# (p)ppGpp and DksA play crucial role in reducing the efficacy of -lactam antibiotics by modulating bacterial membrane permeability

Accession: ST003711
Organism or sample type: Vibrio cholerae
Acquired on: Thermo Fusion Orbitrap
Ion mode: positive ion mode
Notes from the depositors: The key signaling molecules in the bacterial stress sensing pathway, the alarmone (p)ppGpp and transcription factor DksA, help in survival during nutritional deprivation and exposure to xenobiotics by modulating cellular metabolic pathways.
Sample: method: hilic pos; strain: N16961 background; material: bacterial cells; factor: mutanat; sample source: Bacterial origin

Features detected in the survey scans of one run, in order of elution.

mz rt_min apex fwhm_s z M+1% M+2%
306.272 15.41 4.5e3 149 - - -
111.081 15.41 4.5e3 66 - - -
310.820 15.41 4.1e3 34 - - -
149.023 15.44 3.6e4 452 - - -
334.865 15.44 4.6e3 160 - - -
266.839 15.46 4.4e3 128 - - -
116.986 15.46 4.1e3 16 - - -
174.160 15.49 4.6e4 213 - - -
94.930 15.49 4.1e4 64 - - -
572.677 15.49 5.1e3 69 - - -
123.092 15.52 6.5e3 264 - - -
326.851 15.55 5.4e3 165 - - -
169.037 15.55 4.8e3 90 - - -
484.653 15.55 4.7e3 131 - - -
570.680 15.55 4.4e3 138 - - -
134.063 15.61 5.4e3 152 - - -
127.123 15.61 4.4e3 97 - - -
294.929 15.64 2.1e4 474 - - -
264.253 15.64 1.6e4 718 - - -
127.075 15.64 4.8e3 28 - - -
485.073 15.64 4.6e3 81 - - -
227.175 15.67 4.9e3 584 - - -
432.768 15.67 4.1e3 34 - - -
191.128 15.67 4.1e3 16 - - -
466.149 15.70 4.7e3 19 - - -
141.091 15.70 4.7e3 83 - - -
195.123 15.73 7.4e3 18 - - -
113.060 15.73 4.2e3 23 - - -
153.127 15.76 1.3e4 128 - - -
171.149 15.82 3.7e4 113 - - -
270.885 15.82 6.0e3 73 - - -
484.556 15.82 5.0e3 67 - - -
221.138 15.85 5.2e3 211 - - -
408.626 15.85 4.8e3 136 - - -
315.212 15.85 4.4e3 27 - - -
202.056 15.88 4.8e3 30 - - -
508.679 15.88 4.3e3 23 - - -
195.123 15.91 7.5e3 9 - - -
243.232 15.91 4.7e3 145 - - -
87.044 15.91 4.6e3 96 - - -
294.291 15.91 4.4e3 30 - - -
297.240 15.94 5.2e3 37 - - -
137.107 15.94 4.5e3 35 - - -
175.133 15.97 7.9e3 87 - - -
195.123 15.97 7.1e3 11 - - -
544.656 15.97 5.1e3 14 - - -
270.811 15.97 4.3e3 69 - - -
263.249 16.00 8.8e3 28 - - -
340.686 16.00 4.2e3 64 - - -
286.777 16.03 4.3e3 89 - - -
107.070 16.06 1.8e4 495 - - -
127.112 16.06 4.3e3 60 - - -
183.061 16.08 8.1e3 232 - - -
276.253 16.11 6.7e3 12 - - -
288.782 16.11 4.4e3 216 - - -
181.122 16.14 4.4e3 27 - - -
562.628 16.17 4.6e3 85 - - -
368.862 16.20 7.2e3 37 - - -
466.149 16.20 4.7e3 18 - - -
94.930 16.23 3.9e4 30 - - -
126.055 16.26 4.3e3 27 - - -
468.582 16.29 4.8e3 12 - - -
173.117 16.29 4.1e3 195 - - -
146.165 16.35 7.9e3 28 - - -
328.736 16.35 4.3e3 135 - - -
485.073 16.38 5.2e3 188 - - -
98.975 16.44 1.2e4 402 - - -
74.060 16.44 9.8e3 449 - - -
392.288 16.44 5.0e3 388 - - -
467.141 16.47 5.8e3 50 - - -
159.102 16.47 4.3e3 16 - - -
141.164 16.53 1.7e4 773 - - -
195.123 16.53 9.0e3 37 - - -
185.117 16.53 4.9e3 117 - - -
408.723 16.53 4.2e3 21 - - -
200.894 16.53 4.1e3 20 - - -
283.263 16.59 6.5e3 96 - - -
466.149 16.59 5.9e3 23 - - -
256.191 16.59 4.8e3 46 - - -
101.096 16.62 6.0e3 231 - - -
139.075 16.65 1.0e4 113 - - -
174.112 16.65 4.4e3 55 - - -
158.013 16.68 4.5e4 589 - - -
269.211 16.68 8.0e3 28 - - -
294.292 16.68 4.7e3 11 - - -
410.720 16.68 4.5e3 73 - - -
217.107 16.71 1.5e4 568 - - -
406.744 16.71 4.2e3 39 - - -
315.253 16.76 4.7e3 23 - - -
558.586 16.76 4.3e3 11 - - -
149.023 16.79 4.0e4 90 - - -
195.123 16.79 8.3e3 12 - - -
155.143 16.79 5.9e3 207 - - -
450.721 16.79 4.5e3 74 - - -
434.747 16.79 4.1e3 57 - - -
388.720 16.82 4.1e3 27 - - -
183.138 16.82 4.1e3 18 - - -
134.081 16.85 5.7e3 237 - - -
398.644 16.85 4.2e3 27 - - -
289.141 16.91 5.8e3 28 - - -
123.085 16.91 4.7e3 124 - - -
584.609 16.91 4.2e3 74 - - -
111.081 16.97 5.6e3 200 - - -
380.707 16.97 4.2e3 32 - - -
280.950 17.03 4.4e3 23 - - -
177.007 17.06 1.3e4 204 - - -
199.039 17.06 1.2e4 346 - - -
252.919 17.06 5.8e3 62 - - -
538.163 17.06 5.7e3 46 - - -
95.061 17.06 4.1e3 20 - - -
352.762 17.09 4.6e3 83 - - -
392.658 17.12 4.7e3 51 - - -
421.322 17.15 6.2e3 90 - - -
188.128 17.15 4.3e3 14 - - -
138.919 17.18 5.9e3 50 - - -
486.553 17.18 5.8e3 37 - - -
388.720 17.18 4.1e3 23 - - -
160.046 17.24 4.8e3 319 - - -
97.101 17.24 4.4e3 50 - - -
142.035 17.27 1.1e4 333 - - -
282.840 17.27 4.1e3 66 - - -
355.012 17.30 4.1e3 25 - - -
195.123 17.33 9.3e3 28 - - -
300.290 17.33 4.7e3 28 - - -
262.978 17.33 4.4e3 126 - - -
247.227 17.36 2.1e4 747 - - -
408.626 17.36 4.2e3 41 - - -
447.117 17.38 2.1e4 223 - - -
184.046 17.38 1.9e4 259 - - -
259.213 17.38 8.4e3 69 - - -
347.316 17.38 4.4e3 73 - - -
297.169 17.41 1.2e4 71 - - -
248.230 17.44 4.3e3 69 - - -
143.082 17.44 4.2e3 43 - - -
241.216 17.50 8.3e3 128 - - -
167.107 17.50 5.8e3 175 - - -
219.018 17.53 9.4e3 175 - - -
141.005 17.53 4.2e3 67 - - -
195.123 17.56 9.2e3 21 - - -
274.827 17.56 5.7e3 19 - - -
390.718 17.56 5.2e3 41 - - -
239.201 17.56 4.1e3 85 - - -
181.122 17.56 4.1e3 80 - - -
684.203 17.59 6.7e3 73 - - -
201.026 17.59 5.0e3 154 - - -
89.060 17.62 8.0e3 326 - - -
482.656 17.62 4.6e3 25 - - -
294.291 17.62 4.5e3 53 - - -
448.117 17.65 6.6e3 108 - - -
223.169 17.65 4.6e3 58 - - -
392.907 17.65 4.1e3 11 - - -
136.022 17.68 2.4e4 369 - - -
171.138 17.68 1.2e4 179 - - -
209.154 17.68 6.1e3 220 - - -
112.076 17.68 5.9e3 78 - - -
372.830 17.68 4.1e3 35 - - -
466.140 17.71 2.0e4 266 - - -
263.249 17.71 8.5e3 44 - - -
73.065 17.71 6.0e3 195 - - -
200.023 17.77 5.8e4 137 - - -
116.071 17.77 1.1e4 294 - - -
611.185 17.77 5.0e3 48 - - -
450.616 17.77 4.6e3 16 - - -
362.715 17.77 4.4e3 30 - - -
294.790 17.77 4.1e3 28 - - -
141.066 17.80 4.2e3 66 - - -
374.686 17.80 4.2e3 25 - - -
104.079 17.80 4.1e3 83 - - -
287.222 17.83 5.4e4 351 - - -
484.076 17.83 5.9e3 174 - - -
467.141 17.83 5.6e3 99 - - -
84.045 17.83 5.5e3 129 - - -
546.653 17.83 4.1e3 32 - - -
386.694 17.86 4.9e3 117 - - -
280.275 17.86 4.2e3 14 - - -
199.169 17.89 5.1e4 337 - - -
94.930 17.89 4.2e4 90 - - -
218.034 17.89 1.1e4 225 - - -
164.136 17.89 7.2e3 106 - - -
83.086 17.89 6.2e3 277 - - -
269.248 17.89 5.6e3 145 - - -
239.149 17.89 5.0e3 51 - - -
229.143 17.89 4.6e3 142 - - -
75.055 17.92 6.0e3 202 - - -
215.223 17.92 4.5e3 44 - - -
169.037 17.92 4.4e3 35 - - -
213.185 17.95 7.2e3 168 - - -
125.096 17.95 6.2e3 216 - - -
253.216 17.95 4.4e3 161 - - -
81.070 17.98 9.1e3 19 - - -
510.677 17.98 5.9e3 44 - - -
219.174 17.98 5.9e3 43 - - -
127.112 17.98 5.3e3 69 - - -
187.096 17.98 4.3e3 12 - - -
243.232 18.00 5.0e3 113 - - -
142.086 18.00 4.4e3 78 - - -
195.123 18.06 1.0e4 39 - - -
102.055 18.06 4.8e3 204 - - -
429.089 18.09 8.5e3 124 - - -
152.888 18.12 4.4e3 92 - - -
